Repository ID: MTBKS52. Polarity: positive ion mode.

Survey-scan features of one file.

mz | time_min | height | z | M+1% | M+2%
158.963 | 0.41 | 7.7e1 | - | - | -
111.010 | 0.70 | 2.8e2 | - | - | -
642.873 | 0.70 | 2.0e2 | - | - | -
225.988 | 0.70 | 1.9e2 | 1 | 23 | -
268.948 | 0.70 | 1.8e2 | - | - | -
413.880 | 0.70 | 1.5e2 | - | - | -
383.927 | 0.70 | 1.4e2 | - | - | -
412.920 | 0.70 | 7.4e1 | - | - | -
269.951 | 0.70 | 7.2e1 | - | - | -
525.905 | 0.70 | 6.7e1 | - | - | -
109.999 | 0.71 | 7.8e2 | - | - | -
223.986 | 0.71 | 5.1e2 | - | - | -
182.960 | 0.71 | 4.8e2 | - | - | -
640.875 | 0.71 | 3.8e2 | - | - | -
638.877 | 0.71 | 3.4e2 | - | - | -
200.972 | 0.71 | 3.3e2 | - | - | -
639.879 | 0.71 | 2.9e2 | - | - | -
112.006 | 0.71 | 2.7e2 | - | - | -
641.875 | 0.71 | 2.7e2 | - | - | -
382.926 | 0.71 | 2.4e2 | - | - | -
184.961 | 0.71 | 1.9e2 | - | - | -
224.991 | 0.71 | 1.9e2 | - | - | -
384.926 | 0.71 | 1.8e2 | - | - | -
213.915 | 0.71 | 1.6e2 | - | - | -
114.988 | 0.71 | 1.5e2 | 1 | 16 | 22
183.962 | 0.71 | 1.3e2 | - | - | -
671.833 | 0.71 | 1.3e2 | - | - | -
140.963 | 0.71 | 1.3e2 | - | - | -
410.921 | 0.71 | 1.2e2 | - | - | -
201.975 | 0.71 | 1.2e2 | - | - | -
202.972 | 0.71 | 1.2e2 | - | - | -
151.036 | 0.71 | 1.1e2 | - | - | -
526.896 | 0.71 | 9.8e1 | - | - | -
612.874 | 0.71 | 7.4e1 | - | - | -
386.923 | 0.71 | 6.4e1 | - | - | -
498.907 | 0.71 | 6.1e1 | - | - | -
610.882 | 0.71 | 5.8e1 | - | - | -
128.021 | 0.72 | 1.4e2 | - | - | -
510.778 | 0.77 | 2.2e2 | - | - | -
426.817 | 0.77 | 1.6e2 | - | - | -
762.664 | 0.77 | 1.1e2 | - | - | -
512.782 | 0.77 | 1.0e2 | - | - | -
1268.430 | 0.77 | 7.3e1 | - | - | -
914.596 | 0.77 | 6.7e1 | - | - | -
274.872 | 0.78 | 5.6e2 | - | - | -
442.792 | 0.78 | 4.1e2 | - | - | -
528.752 | 0.78 | 2.4e2 | - | - | -
190.912 | 0.78 | 2.3e2 | - | - | -
358.834 | 0.78 | 1.8e2 | - | - | -
694.674 | 0.78 | 1.7e2 | - | - | -
610.713 | 0.78 | 1.7e2 | - | - | -
778.635 | 0.78 | 1.6e2 | - | - | -
862.594 | 0.78 | 1.3e2 | - | - | -
780.636 | 0.78 | 1.1e2 | - | - | -
864.590 | 0.78 | 9.8e1 | - | - | -
764.656 | 0.78 | 8.3e1 | - | - | -
680.695 | 0.78 | 6.9e1 | - | - | -
1048.513 | 0.78 | 6.3e1 | - | - | -
1184.460 | 0.78 | 6.1e1 | - | - | -
290.843 | 0.79 | 2.7e3 | 1 | 4 | -
122.922 | 0.79 | 1.0e3 | - | - | -
542.725 | 0.79 | 8.9e2 | 1 | 8 | 51
292.846 | 0.79 | 8.8e2 | - | - | -
458.765 | 0.79 | 7.5e2 | - | - | -
208.886 | 0.79 | 4.9e2 | - | - | -
460.765 | 0.79 | 3.3e2 | - | - | -
124.923 | 0.79 | 2.1e2 | - | - | -
374.806 | 0.79 | 1.8e2 | - | - | -
294.843 | 0.79 | 1.2e2 | - | - | -
702.629 | 0.79 | 8.2e1 | - | - | -
796.603 | 0.79 | 7.1e1 | - | - | -
212.843 | 0.79 | 2.2e2 | - | - | -
251.030 | 0.80 | 2.2e2 | - | - | -
175.118 | 0.81 | 3.4e2 | - | - | -
214.844 | 0.81 | 8.6e1 | - | - | -
185.032 | 0.82 | 8.5e2 | - | - | -
222.030 | 0.82 | 1.3e2 | - | - | -
105.113 | 0.82 | 1.3e2 | - | - | -
304.153 | 0.82 | 6.8e1 | - | - | -
147.074 | 0.83 | 6.6e2 | - | - | -
174.891 | 0.83 | 1.9e2 | - | - | -
305.135 | 0.83 | 1.3e2 | - | - | -
131.055 | 0.83 | 5.9e1 | - | - | -
130.045 | 0.84 | 5.0e2 | - | - | -
258.111 | 0.85 | 7.7e1 | - | - | -
120.065 | 0.85 | 5.6e1 | - | - | -
148.057 | 0.85 | 6.0e2 | - | - | -
104.070 | 0.85 | 1.8e2 | - | - | -
134.051 | 0.86 | 5.7e1 | - | - | -
149.068 | 0.86 | 5.5e1 | - | - | -
219.025 | 0.88 | 1.9e2 | - | - | -
203.051 | 0.88 | 1.0e2 | - | - | -
215.017 | 0.88 | 7.7e1 | - | - | -
564.210 | 0.89 | 1.4e2 | - | - | -
563.226 | 0.89 | 8.1e1 | - | - | -
455.110 | 0.90 | 8.3e2 | 1 | 20 | -
381.076 | 0.90 | 2.6e2 | - | - | -
104.105 | 0.90 | 2.3e2 | - | - | -
439.135 | 0.90 | 9.8e1 | - | - | -
138.054 | 0.90 | 2.3e2 | - | - | -
116.068 | 0.92 | 4.1e2 | - | - | -
161.094 | 0.92 | 8.8e1 | - | - | -
427.092 | 0.92 | 8.5e1 | - | - | -
490.176 | 0.93 | 2.1e2 | - | - | -
489.189 | 0.93 | 1.2e2 | - | - | -
543.125 | 0.94 | 9.4e2 | 1 | 21 | 15
325.109 | 0.94 | 8.5e2 | - | - | -
382.079 | 0.94 | 5.6e2 | - | - | -
365.103 | 0.94 | 5.2e2 | - | - | -
335.063 | 0.94 | 3.7e2 | - | - | -
705.179 | 0.94 | 2.8e2 | 1 | 27 | -
289.091 | 0.94 | 1.7e2 | - | - | -
523.185 | 0.94 | 1.7e2 | - | - | -
361.132 | 0.94 | 1.7e2 | - | - | -
163.060 | 0.94 | 1.6e2 | - | - | -
867.244 | 0.94 | 1.1e2 | - | - | -
109.027 | 0.94 | 7.7e1 | - | - | -
687.175 | 0.94 | 7.3e1 | - | - | -
343.124 | 0.95 | 4.2e2 | - | - | -
127.038 | 0.95 | 4.1e2 | - | - | -
145.051 | 0.95 | 3.1e2 | - | - | -
276.118 | 0.95 | 2.3e2 | - | - | -
685.230 | 0.95 | 1.6e2 | - | - | -
349.074 | 0.95 | 1.1e2 | - | - | -
348.066 | 0.96 | 7.2e2 | - | - | -
145.049 | 0.96 | 2.8e2 | - | - | -
712.188 | 0.96 | 1.4e2 | 2 | 60 | -
541.131 | 0.96 | 1.3e2 | 1 | 37 | -
883.249 | 0.96 | 1.1e2 | 1 | 45 | -
123.058 | 0.96 | 7.3e1 | - | - | -
261.039 | 0.96 | 7.3e1 | - | - | -
279.048 | 0.96 | 7.1e1 | - | - | -
713.187 | 0.96 | 6.2e1 | - | - | -
1054.310 | 0.96 | 6.1e1 | 1 | 51 | -
484.109 | 0.96 | 5.6e1 | - | - | -
381.064 | 0.96 | 2.7e3 | - | - | -
383.078 | 0.96 | 4.2e2 | 1 | 17 | -
723.191 | 0.96 | 2.7e2 | 1 | 27 | 18
738.146 | 0.96 | 1.6e2 | 1 | 64 | 18
1065.311 | 0.96 | 1.2e2 | 1 | 41 | 25
476.162 | 0.96 | 1.1e2 | - | - | -
366.107 | 0.96 | 8.6e1 | - | - | -
1407.419 | 0.96 | 7.6e1 | - | - | -
576.094 | 0.96 | 7.4e1 | 1 | 54 | -
696.211 | 0.96 | 6.5e1 | 1 | 59 | -
448.168 | 0.96 | 5.9e1 | - | - | -
263.016 | 0.98 | 1.6e2 | - | - | -
837.115 | 0.99 | 7.2e1 | - | - | -
837.129 | 1.00 | 7.9e1 | - | - | -
460.203 | 1.01 | 1.0e2 | - | - | -
396.036 | 1.01 | 8.0e1 | - | - | -
118.086 | 1.01 | 9.4e1 | - | - | -
277.967 | 1.12 | 6.4e1 | - | - | -
141.020 | 1.18 | 6.3e1 | - | - | -
177.040 | 1.19 | 9.2e1 | - | - | -
177.036 | 1.20 | 7.6e1 | - | - | -
141.016 | 1.21 | 7.6e1 | - | - | -
118.086 | 1.29 | 1.3e2 | - | - | -
348.068 | 1.31 | 7.8e2 | 1 | 15 | -
161.094 | 1.32 | 9.4e1 | - | - | -
185.007 | 1.34 | 1.5e2 | - | - | -
141.959 | 1.34 | 5.6e1 | - | - | -
133.031 | 1.42 | 9.8e1 | - | - | -
150.059 | 1.44 | 1.3e2 | - | - | -
169.013 | 1.48 | 2.3e2 | - | - | -
242.992 | 1.48 | 9.8e1 | - | - | -
462.979 | 1.48 | 7.6e1 | - | - | -
113.021 | 1.48 | 6.9e1 | - | - | -
227.017 | 1.48 | 6.6e1 | - | - | -
125.022 | 1.48 | 5.9e1 | - | - | -
242.988 | 1.49 | 9.3e1 | - | - | -
449.970 | 1.49 | 6.8e1 | - | - | -
337.088 | 1.50 | 2.5e2 | 2 | 34 | -
322.081 | 1.50 | 6.5e1 | - | - | -
338.091 | 1.50 | 6.1e1 | - | - | -
437.970 | 1.51 | 1.9e2 | - | - | -
139.003 | 1.51 | 1.8e2 | - | - | -
129.017 | 1.51 | 1.6e2 | - | - | -
438.978 | 1.51 | 1.5e2 | - | - | -
409.021 | 1.51 | 8.0e1 | - | - | -
157.014 | 1.51 | 6.3e1 | - | - | -
111.007 | 1.51 | 6.1e1 | - | - | -
130.050 | 1.61 | 8.9e1 | - | - | -
141.960 | 1.67 | 6.1e1 | - | - | -
141.960 | 1.77 | 6.3e1 | 1 | 6 | -
130.050 | 1.81 | 5.6e1 | - | - | -
322.082 | 1.82 | 2.1e2 | 2 | 28 | -
113.035 | 1.85 | 1.1e2 | - | - | -
484.116 | 1.88 | 8.3e1 | - | - | -
182.079 | 1.89 | 4.5e2 | 1 | 13 | -
165.053 | 1.89 | 3.4e2 | 1 | 10 | -
307.077 | 1.89 | 2.9e2 | 1 | 23 | -
613.154 | 1.89 | 1.5e2 | 1 | 27 | -
307.583 | 1.89 | 8.6e1 | - | - | -
484.108 | 1.89 | 7.5e1 | - | - | -
123.045 | 1.89 | 5.9e1 | - | - | -
136.076 | 1.89 | 1.6e2 | 1 | 13 | -
289.974 | 1.89 | 9.0e1 | - | - | -
147.046 | 1.89 | 7.3e1 | - | - | -
101.023 | 1.90 | 1.5e2 | - | - | -
113.966 | 1.91 | 6.5e1 | - | - | -
158.963 | 1.94 | 5.7e1 | - | - | -
348.070 | 1.96 | 1.5e2 | - | - | -
132.100 | 1.97 | 2.6e2 | - | - | -
268.095 | 1.99 | 1.2e3 | - | - | -
136.062 | 1.99 | 2.5e2 | - | - | -
269.109 | 1.99 | 2.2e2 | - | - | -
132.100 | 2.06 | 3.3e2 | 1 | 10 | -
229.155 | 2.17 | 9.7e1 | - | - | -
261.142 | 2.20 | 5.5e1 | - | - | -
158.962 | 2.38 | 7.9e1 | - | - | -
166.083 | 2.55 | 5.2e2 | - | - | -
120.079 | 2.56 | 4.4e2 | - | - | -
167.090 | 2.56 | 8.3e1 | - | - | -
121.086 | 2.56 | 6.8e1 | - | - | -
219.135 | 2.74 | 9.0e1 | - | - | -
158.963 | 2.76 | 8.9e1 | - | - | -
474.172 | 2.93 | 2.7e2 | - | - | -
158.962 | 3.04 | 8.9e1 | - | - | -
448.189 | 3.15 | 3.2e2 | 1 | 23 | -
188.069 | 3.21 | 3.3e2 | 1 | 15 | -
205.097 | 3.21 | 1.3e2 | - | - | -
561.239 | 3.27 | 1.3e2 | - | - | -
231.170 | 3.36 | 1.0e2 | - | - | -
158.963 | 3.44 | 9.2e1 | - | - | -
581.141 | 3.62 | 2.6e3 | 1 | 30 | -
436.173 | 3.62 | 9.0e1 | - | - | -
580.136 | 3.62 | 6.7e1 | - | - | -
438.190 | 3.64 | 8.5e1 | - | - | -
177.055 | 3.66 | 1.2e2 | 1 | 15 | -
401.160 | 3.72 | 5.8e1 | - | - | -
595.161 | 3.79 | 7.4e1 | - | - | -
582.147 | 3.81 | 2.3e3 | 1 | 26 | -
563.134 | 3.81 | 1.5e2 | 1 | 26 | -
1214.186 | 3.81 | 8.7e1 | - | - | -
634.054 | 3.81 | 7.8e1 | - | - | -
597.149 | 3.81 | 5.6e1 | - | - | -
580.133 | 3.81 | 2.0e2 | - | - | -
1161.286 | 3.81 | 1.2e2 | 1 | 52 | -
608.106 | 3.81 | 6.7e1 | 1 | 52 | -
1742.435 | 3.81 | 5.7e1 | - | - | -
579.130 | 3.82 | 1.1e2 | - | - | -
406.161 | 3.87 | 7.4e1 | - | - | -
581.140 | 3.88 | 2.9e3 | - | - | -
565.144 | 3.90 | 2.8e3 | 1 | 27 | 8
611.153 | 3.94 | 1.3e3 | 1 | 28 | 8
130.967 | 4.02 | 6.0e1 | - | - | -
245.185 | 4.07 | 8.9e1 | - | - | -
566.150 | 4.08 | 2.8e3 | 1 | 22 | 4
547.140 | 4.08 | 2.8e2 | - | - | -
1129.300 | 4.08 | 1.3e2 | - | - | -
1693.434 | 4.08 | 9.4e1 | - | - | -
618.058 | 4.08 | 8.1e1 | - | - | -
619.066 | 4.08 | 6.6e1 | - | - | -
665.074 | 4.08 | 5.9e1 | - | - | -
957.120 | 4.09 | 6.0e1 | 1 | 38 | -
956.119 | 4.09 | 6.0e1 | - | - | -
340.074 | 4.11 | 2.6e2 | - | - | -
611.154 | 4.12 | 7.1e1 | - | - | -
449.103 | 4.14 | 7.2e2 | - | - | -
773.185 | 4.16 | 6.2e2 | 1 | 39 | 11
618.066 | 4.17 | 6.2e1 | - | - | -
566.153 | 4.18 | 1.1e3 | 1 | 26 | -
547.141 | 4.18 | 1.3e2 | 1 | 29 | -
595.159 | 4.23 | 6.1e2 | 1 | 34 | -
235.169 | 4.27 | 1.1e3 | - | - | -
236.184 | 4.27 | 2.9e2 | - | - | -
595.158 | 4.30 | 1.6e3 | 1 | 29 | 8
480.219 | 4.35 | 3.2e2 | 1 | 25 | -
179.071 | 4.40 | 6.7e1 | - | - | -
757.188 | 4.41 | 8.1e2 | 1 | 38 | 12
565.149 | 4.41 | 6.2e1 | - | - | -
787.199 | 4.43 | 2.5e3 | 1 | 38 | 11
625.168 | 4.43 | 1.8e3 | 1 | 30 | 8
482.234 | 4.43 | 3.1e2 | - | - | -
483.244 | 4.43 | 9.5e1 | - | - | -
535.138 | 4.46 | 5.3e2 | 1 | 27 | -
480.217 | 4.47 | 3.0e2 | - | - | -
611.154 | 4.49 | 6.2e1 | - | - | -
113.965 | 4.50 | 6.2e1 | - | - | -
683.140 | 4.54 | 2.4e2 | 1 | 35 | 12
433.109 | 4.57 | 9.0e1 | - | - | -
757.189 | 4.59 | 7.8e2 | 1 | 37 | 11
787.200 | 4.60 | 5.5e2 | - | - | -
669.163 | 4.66 | 6.4e1 | - | - | -
503.187 | 4.67 | 2.9e2 | 1 | 31 | -
311.128 | 4.67 | 1.0e2 | - | - | -
520.196 | 4.67 | 8.1e1 | - | - | -
593.144 | 4.67 | 7.3e1 | - | - | -
147.044 | 4.71 | 1.5e2 | - | - | -
463.124 | 4.73 | 1.4e2 | 1 | 24 | -
130.967 | 4.75 | 6.2e1 | - | - | -
479.116 | 4.78 | 1.3e2 | - | - | -
321.056 | 4.79 | 7.3e1 | - | - | -
801.216 | 4.86 | 4.6e3 | 1 | 38 | 11
147.045 | 4.86 | 6.8e1 | - | - | -
331.084 | 4.87 | 1.6e2 | - | - | -
177.056 | 4.87 | 7.6e1 | - | - | -
741.193 | 4.88 | 7.1e2 | 1 | 43 | 11
331.080 | 4.88 | 2.0e2 | 1 | 23 | -
493.135 | 4.88 | 1.6e2 | - | - | -
771.206 | 4.89 | 4.0e3 | 1 | 37 | 10
825.115 | 4.89 | 6.8e1 | 1 | 28 | -
655.179 | 4.92 | 1.7e2 | 1 | 34 | 12
113.965 | 4.97 | 5.9e1 | - | - | -
639.184 | 5.05 | 3.9e2 | 1 | 36 | -
609.175 | 5.07 | 1.3e2 | - | - | -
577.149 | 5.11 | 2.9e2 | 1 | 31 | -
625.168 | 5.12 | 1.7e2 | 1 | 40 | -
741.204 | 5.13 | 7.5e1 | - | - | -
552.251 | 5.14 | 5.6e1 | - | - | -
801.221 | 5.16 | 7.7e1 | - | - | -
771.205 | 5.17 | 1.2e2 | - | - | -
353.086 | 5.26 | 1.3e2 | - | - | -
859.186 | 5.27 | 1.7e2 | 1 | 37 | 12
985.253 | 5.30 | 4.1e2 | 1 | 52 | -
1038.163 | 5.30 | 7.6e1 | 1 | 90 | -
331.083 | 5.30 | 6.4e1 | 1 | 25 | -
493.120 | 5.31 | 3.3e3 | - | - | -
494.130 | 5.31 | 9.9e2 | 1 | 25 | -
588.067 | 5.31 | 7.5e1 | - | - | -
492.122 | 5.31 | 7.0e1 | - | - | -
592.049 | 5.31 | 6.3e1 | - | - | -
588.079 | 5.32 | 7.2e1 | - | - | -
463.119 | 5.34 | 4.6e2 | 1 | 24 | -
214.180 | 5.34 | 2.1e2 | - | - | -
831.226 | 5.51 | 2.0e2 | 1 | 31 | -
493.131 | 5.53 | 1.5e2 | - | - | -
689.202 | 5.54 | 3.9e2 | 1 | 35 | -
719.215 | 5.54 | 9.1e1 | - | - | -
771.208 | 5.54 | 5.6e1 | 1 | 43 | -
719.209 | 5.56 | 7.5e1 | - | - | -
659.191 | 5.64 | 1.2e2 | 1 | 41 | -
719.219 | 5.65 | 7.5e1 | - | - | -
801.214 | 5.68 | 1.2e2 | 1 | 41 | -
689.201 | 5.72 | 5.2e2 | 1 | 38 | 10
130.967 | 5.74 | 6.4e1 | - | - | -
113.965 | 5.89 | 6.8e1 | - | - | -
128.954 | 5.89 | 5.6e1 | - | - | -
699.180 | 6.06 | 7.5e1 | - | - | -
158.962 | 6.16 | 1.3e2 | - | - | -
130.967 | 6.21 | 6.7e1 | - | - | -
128.953 | 6.73 | 6.1e1 | - | - | -
158.961 | 6.76 | 1.4e2 | - | - | -
130.967 | 6.76 | 7.0e1 | - | - | -
141.959 | 6.83 | 5.5e1 | - | - | -
141.961 | 7.03 | 6.0e1 | - | - | -
331.079 | 7.09 | 3.8e2 | - | - | -
332.086 | 7.09 | 7.5e1 | - | - | -
130.965 | 7.10 | 6.3e1 | - | - | -
527.150 | 7.11 | 2.2e2 | 1 | 33 | -
266.062 | 7.15 | 8.7e1 | - | - | -
275.197 | 7.15 | 6.0e2 | - | - | -
293.210 | 7.15 | 3.9e2 | 1 | 23 | -
710.363 | 7.15 | 3.6e2 | 1 | 70 | -
351.213 | 7.15 | 2.9e2 | - | - | -
364.132 | 7.15 | 2.0e2 | - | - | -
383.151 | 7.15 | 1.0e2 | - | - | -
714.374 | 7.15 | 7.6e1 | - | - | -
352.222 | 7.15 | 7.0e1 | - | - | -
715.368 | 7.15 | 5.5e1 | - | - | -
711.372 | 7.16 | 2.8e2 | - | - | -
195.137 | 7.16 | 1.7e2 | - | - | -
149.131 | 7.16 | 7.0e1 | - | - | -
385.157 | 7.16 | 6.4e1 | - | - | -
681.409 | 7.16 | 6.2e1 | - | - | -
158.962 | 7.26 | 1.4e2 | 1 | 9 | -
130.968 | 7.27 | 7.1e1 | - | - | -
527.152 | 7.31 | 1.8e2 | 1 | 27 | -
128.951 | 7.35 | 6.1e1 | - | - | -
130.968 | 7.49 | 6.4e1 | - | - | -
165.130 | 7.54 | 7.6e1 | 1 | 15 | -
147.117 | 7.54 | 6.6e1 | - | - | -
717.401 | 7.58 | 1.1e2 | - | - | -
612.284 | 7.58 | 6.5e1 | - | - | -
295.226 | 7.59 | 3.3e2 | 1 | 22 | -
714.393 | 7.59 | 3.1e2 | 1 | 68 | 23
353.229 | 7.59 | 2.3e2 | 1 | 26 | -
195.137 | 7.59 | 2.1e2 | - | - | -
149.134 | 7.59 | 9.3e1 | - | - | -
366.145 | 7.59 | 8.3e1 | - | - | -
277.214 | 7.59 | 2.1e2 | - | - | -
307.088 | 7.59 | 1.0e2 | - | - | -
385.171 | 7.59 | 8.2e1 | - | - | -
277.216 | 7.60 | 2.0e2 | 1 | 25 | -
266.063 | 7.60 | 9.4e1 | - | - | -
482.237 | 7.70 | 9.1e1 | - | - | -
179.141 | 7.70 | 2.1e2 | - | - | -
161.132 | 7.70 | 1.8e2 | 1 | 15 | -
269.082 | 7.70 | 6.3e1 | - | - | -
269.087 | 7.71 | 7.7e1 | - | - | -
197.155 | 7.72 | 6.3e1 | - | - | -
238.064 | 7.73 | 7.7e1 | - | - | -
130.967 | 7.82 | 6.1e1 | - | - | -
128.953 | 7.82 | 5.9e1 | - | - | -
549.302 | 7.93 | 9.1e1 | - | - | -
113.964 | 8.08 | 7.2e1 | - | - | -
130.967 | 8.19 | 6.9e1 | - | - | -
186.958 | 8.28 | 5.5e1 | - | - | -
228.195 | 8.32 | 5.5e1 | - | - | -
